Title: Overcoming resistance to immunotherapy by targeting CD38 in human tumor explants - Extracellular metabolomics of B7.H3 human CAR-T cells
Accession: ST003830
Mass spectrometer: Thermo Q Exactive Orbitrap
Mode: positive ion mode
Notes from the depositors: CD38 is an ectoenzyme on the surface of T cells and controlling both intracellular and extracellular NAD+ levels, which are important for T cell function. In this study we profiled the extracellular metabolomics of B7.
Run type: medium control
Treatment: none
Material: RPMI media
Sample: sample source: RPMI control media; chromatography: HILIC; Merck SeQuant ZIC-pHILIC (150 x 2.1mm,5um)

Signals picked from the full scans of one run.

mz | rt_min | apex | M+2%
196.108 | 1.39 | 4.3e5 | -
195.088 | 1.39 | 4.3e5 | -
87.092 | 1.39 | 4.3e5 | -
99.092 | 1.39 | 4.2e5 | -
214.109 | 1.39 | 4.2e5 | -
219.099 | 1.39 | 4.2e5 | -
223.119 | 1.39 | 4.1e5 | -
247.130 | 1.39 | 4.1e5 | -
182.104 | 1.39 | 4.1e5 | -
129.102 | 1.39 | 4.0e5 | -
229.120 | 1.39 | 3.8e5 | -
180.088 | 1.39 | 3.8e5 | -
84.056 | 1.39 | 3.8e5 | -
196.120 | 1.39 | 3.7e5 | -
244.119 | 1.39 | 3.7e5 | -
236.114 | 1.39 | 3.7e5 | -
156.113 | 1.39 | 3.6e5 | -
246.135 | 1.39 | 3.6e5 | -
259.130 | 1.39 | 3.6e5 | -
250.130 | 1.39 | 3.6e5 | -
188.093 | 1.41 | 6.5e5 | -
161.082 | 1.41 | 6.5e5 | -
134.071 | 1.41 | 4.8e5 | -
150.066 | 1.41 | 4.4e5 | -
124.051 | 1.41 | 3.8e5 | -
153.114 | 1.43 | 4.6e5 | -
680.481 | 1.61 | 3.2e6 | 11
663.455 | 1.61 | 3.2e6 | 13
638.338 | 1.61 | 1.5e6 | 8
637.306 | 1.61 | 1.1e6 | -
702.214 | 1.61 | 8.1e5 | 43
934.642 | 1.61 | 7.8e5 | 23
621.311 | 1.61 | 6.9e5 | -
801.554 | 1.61 | 6.7e5 | -
554.177 | 1.61 | 6.5e5 | 29
776.233 | 1.61 | 5.8e5 | 53
391.285 | 1.63 | 3.0e6 | -
464.359 | 1.63 | 1.1e6 | -
834.602 | 1.63 | 9.1e5 | -
371.352 | 1.63 | 8.0e5 | -
371.101 | 1.63 | 7.5e5 | 21
629.190 | 1.63 | 6.8e5 | 23
684.203 | 1.63 | 3.9e5 | 54
812.615 | 1.63 | 3.9e5 | -
504.323 | 1.63 | 3.8e5 | -
758.222 | 1.63 | 3.7e5 | -
119.086 | 1.65 | 1.4e6 | -
832.586 | 1.65 | 4.6e5 | -
806.570 | 1.67 | 6.6e5 | -
836.616 | 1.67 | 5.5e5 | -
628.183 | 1.69 | 2.4e6 | -
486.347 | 1.69 | 1.5e6 | -
808.586 | 1.69 | 1.4e6 | -
760.585 | 1.69 | 1.3e6 | 12
786.601 | 1.69 | 1.3e6 | -
810.601 | 1.69 | 1.0e6 | -
399.251 | 1.69 | 7.7e5 | -
782.570 | 1.69 | 6.5e5 | -
758.570 | 1.69 | 6.3e5 | -
388.379 | 1.69 | 4.1e5 | -
137.082 | 1.71 | 1.9e6 | -
714.606 | 1.71 | 1.3e6 | -
686.574 | 1.71 | 1.3e6 | -
487.281 | 1.71 | 7.5e5 | -
566.303 | 1.71 | 7.1e5 | -
223.064 | 1.71 | 6.2e5 | -
220.119 | 1.71 | 5.9e5 | -
389.112 | 1.71 | 5.6e5 | -
357.147 | 1.71 | 5.3e5 | -
784.585 | 1.71 | 4.9e5 | -
232.119 | 1.71 | 4.1e5 | -
742.637 | 1.71 | 4.1e5 | -
448.329 | 1.71 | 3.8e5 | -
313.274 | 1.71 | 3.7e5 | -
482.267 | 1.71 | 3.7e5 | -
811.668 | 1.71 | 3.7e5 | -
355.284 | 1.72 | 9.2e5 | -
369.352 | 1.72 | 9.1e5 | -
422.348 | 1.72 | 8.5e5 | -
427.304 | 1.72 | 6.1e5 | -
701.560 | 1.72 | 5.2e5 | -
788.616 | 1.72 | 5.1e5 | -
450.380 | 1.72 | 3.9e5 | -
373.295 | 1.72 | 3.7e5 | -
345.264 | 1.74 | 1.3e6 | -
703.575 | 1.74 | 8.8e5 | -
397.201 | 1.74 | 7.6e5 | -
387.311 | 1.74 | 6.6e5 | -
457.239 | 1.74 | 5.5e5 | -
297.083 | 1.74 | 5.5e5 | -
770.502 | 1.74 | 5.3e5 | -
452.285 | 1.74 | 5.0e5 | -
390.322 | 1.74 | 5.0e5 | -
584.243 | 1.74 | 5.0e5 | -
343.132 | 1.74 | 3.9e5 | -
281.138 | 1.76 | 2.7e6 | -
343.154 | 1.76 | 1.6e6 | -
275.113 | 1.76 | 1.2e6 | -
460.270 | 1.76 | 1.1e6 | -
367.246 | 1.76 | 1.1e6 | -
